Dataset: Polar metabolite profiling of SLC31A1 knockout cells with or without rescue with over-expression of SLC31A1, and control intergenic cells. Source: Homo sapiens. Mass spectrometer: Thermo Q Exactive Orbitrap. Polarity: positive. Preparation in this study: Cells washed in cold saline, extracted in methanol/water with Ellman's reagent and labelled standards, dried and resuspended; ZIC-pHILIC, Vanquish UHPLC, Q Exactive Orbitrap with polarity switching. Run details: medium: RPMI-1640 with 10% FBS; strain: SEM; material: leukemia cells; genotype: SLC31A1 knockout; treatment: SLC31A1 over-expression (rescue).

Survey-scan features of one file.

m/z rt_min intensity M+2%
221.017 7.46 3.6e5 -
195.038 7.46 3.6e5 -
116.045 7.46 3.2e5 -
116.098 7.46 2.9e5 -
207.626 7.46 2.6e5 -
327.158 7.49 7.1e5 -
182.092 7.49 5.6e5 -
115.934 7.49 3.7e5 -
168.149 7.49 2.8e5 -
117.077 7.51 9.6e5 -
117.102 7.51 2.4e5 -
270.145 7.51 1.9e5 -
150.058 7.51 1.9e5 -
189.123 7.54 1.1e6 -
786.164 7.54 5.6e5 -
142.134 7.54 4.8e5 -
117.077 7.54 4.2e5 -
126.091 7.54 3.9e5 -
117.068 7.57 2.4e6 -
73.076 7.57 1.2e6 -
196.072 7.57 1.2e6 -
128.034 7.57 2.2e5 -
482.405 7.57 2.2e5 -
95.024 7.59 3.0e6 -
247.092 7.59 1.1e6 -
215.175 7.59 5.5e5 -
186.040 7.59 2.4e5 -
762.595 7.59 2.2e5 -
256.093 7.62 7.6e5 -
156.065 7.62 5.1e5 -
182.072 7.62 4.2e5 -
138.055 7.62 4.0e5 -
119.049 7.65 2.7e6 -
147.044 7.65 2.5e6 -
184.060 7.65 2.1e6 -
381.137 7.65 1.2e6 -
169.061 7.65 9.4e5 -
173.081 7.65 7.7e5 -
202.119 7.65 5.7e5 -
343.234 7.65 5.3e5 -
229.191 7.65 2.9e5 -
194.113 7.65 2.8e5 -
223.108 7.65 2.7e5 -
245.186 7.65 2.5e5 -
178.061 7.65 2.2e5 -
254.971 7.65 2.1e5 -
191.105 7.67 2.7e6 -
156.074 7.67 1.5e6 -
229.155 7.67 1.1e6 -
118.065 7.67 9.3e5 -
144.096 7.67 5.1e5 -
129.092 7.67 2.8e5 -
533.983 7.67 2.2e5 -
91.054 7.67 2.2e5 -
187.071 7.70 2.4e6 17
127.076 7.70 1.9e6 -
121.065 7.70 5.2e5 -
150.998 7.70 4.4e5 -
182.073 7.70 3.8e5 -
233.135 7.70 2.6e5 -
171.089 7.70 2.1e5 -
195.088 7.70 1.9e5 -
146.081 7.72 1.3e6 -
189.078 7.72 8.3e5 -
200.103 7.72 3.4e5 -
110.060 7.72 3.2e5 -
126.102 7.72 3.1e5 -
133.061 7.72 2.4e5 -
303.100 7.72 2.3e5 -
232.129 7.72 2.3e5 -
189.101 7.72 2.1e5 -
338.341 7.72 2.1e5 -
189.156 7.72 2.1e5 -
156.138 7.72 1.9e5 -
194.066 7.72 1.9e5 -
391.128 7.75 1.8e5 -
202.071 7.78 1.7e6 -
189.080 7.78 6.0e5 -
201.051 7.78 4.8e5 -
190.071 7.78 4.8e5 -
124.063 7.78 4.5e5 -
162.104 7.78 3.5e5 -
189.098 7.78 3.3e5 -
150.058 7.78 2.4e5 -
189.017 7.78 2.3e5 -
190.084 7.80 7.1e5 -
237.109 7.80 4.4e5 -
431.385 7.80 3.9e5 -
188.092 7.80 3.6e5 -
214.180 7.80 3.1e5 -
267.064 7.80 2.9e5 -
115.050 7.80 2.8e5 -
279.159 7.80 2.1e5 -
228.048 7.80 2.0e5 -
161.092 7.83 9.9e5 -
234.097 7.83 3.5e5 -
163.110 7.83 2.8e5 -
230.102 7.83 2.7e5 -
239.077 7.83 2.5e5 -
162.122 7.83 2.0e5 -
130.050 7.86 1.6e6 -
178.144 7.86 5.3e5 -
233.113 7.86 4.0e5 -
170.081 7.86 2.7e5 -
324.029 7.86 2.3e5 -
156.991 7.86 2.1e5 -
158.081 7.88 6.8e5 -
162.105 7.88 4.9e5 -
162.118 7.88 3.9e5 -
226.118 7.88 2.1e5 -
202.216 7.91 4.6e5 -
160.133 7.94 6.7e5 -
146.124 7.94 2.9e5 -
154.097 7.96 7.8e5 -
182.048 7.96 1.9e5 -
103.955 7.96 1.9e5 -
176.092 7.99 2.7e6 -
130.159 7.99 2.4e6 -
144.102 7.99 2.3e6 11
124.087 7.99 2.1e6 -
277.089 7.99 1.9e6 -
89.035 7.99 1.7e6 -
129.139 7.99 8.4e5 -
134.081 7.99 7.6e5 -
198.043 7.99 6.6e5 -
177.087 7.99 4.9e5 -
417.209 7.99 4.2e5 -
229.199 7.99 4.2e5 -
169.133 7.99 2.9e5 -
235.913 7.99 2.8e5 -
170.129 8.02 2.9e6 -
213.123 8.02 1.1e6 -
236.014 8.02 1.0e6 -
230.027 8.02 7.0e5 -
261.121 8.02 5.1e5 -
112.076 8.02 4.2e5 -
255.097 8.02 4.2e5 -
129.102 8.02 2.5e5 -
218.114 8.02 2.2e5 -
251.988 8.02 2.1e5 -
293.062 8.02 1.9e5 -
156.102 8.04 1.3e6 -
211.108 8.04 2.3e5 -
135.076 8.04 2.2e5 -
105.066 8.07 2.5e5 -
141.029 8.07 2.0e5 -
183.076 8.10 1.2e6 -
810.133 8.10 9.5e5 -
156.029 8.10 4.0e5 -
165.066 8.10 2.0e5 -
385.129 8.12 2.6e6 -
123.040 8.12 1.3e6 -
229.082 8.12 1.1e6 -
147.022 8.12 4.4e5 -
274.187 8.12 4.1e5 -
248.124 8.12 3.3e5 -
255.108 8.12 1.9e5 -
205.082 8.15 2.2e6 -
148.097 8.15 1.6e6 -
188.103 8.15 5.2e5 -
354.337 8.15 2.5e5 -
141.051 8.15 1.9e5 -
221.113 8.18 3.3e5 -
168.077 8.20 1.5e6 -
212.102 8.20 9.4e5 -
303.137 8.20 8.8e5 -
130.086 8.20 4.5e5 -
106.082 8.20 2.9e5 -
184.144 8.20 2.7e5 -
276.196 8.20 1.8e5 -
162.076 8.23 2.0e6 -
244.129 8.23 2.0e6 -
161.056 8.23 1.2e6 -
222.097 8.23 4.3e5 -
233.149 8.23 3.8e5 -
355.234 8.23 3.1e5 -
287.135 8.23 2.1e5 -
188.035 8.26 8.0e5 -
194.049 8.26 5.6e5 -
166.061 8.26 4.2e5 -
202.082 8.26 2.4e5 -
246.181 8.26 2.1e5 -
236.150 8.28 1.3e6 -
106.090 8.28 4.5e5 -
74.024 8.28 3.3e5 -
173.066 8.28 2.4e5 -
154.043 8.31 2.6e6 -
171.064 8.31 1.3e6 -
174.063 8.31 1.1e6 -
164.067 8.31 9.1e5 -
306.130 8.31 8.1e5 -
209.003 8.31 4.3e5 -
77.027 8.31 2.9e5 -
273.254 8.31 2.7e5 -
167.053 8.31 2.6e5 -
247.079 8.31 2.3e5 -
78.036 8.31 2.2e5 -
107.065 8.31 2.1e5 -
174.071 8.31 1.9e5 -
307.040 8.34 1.8e6 -
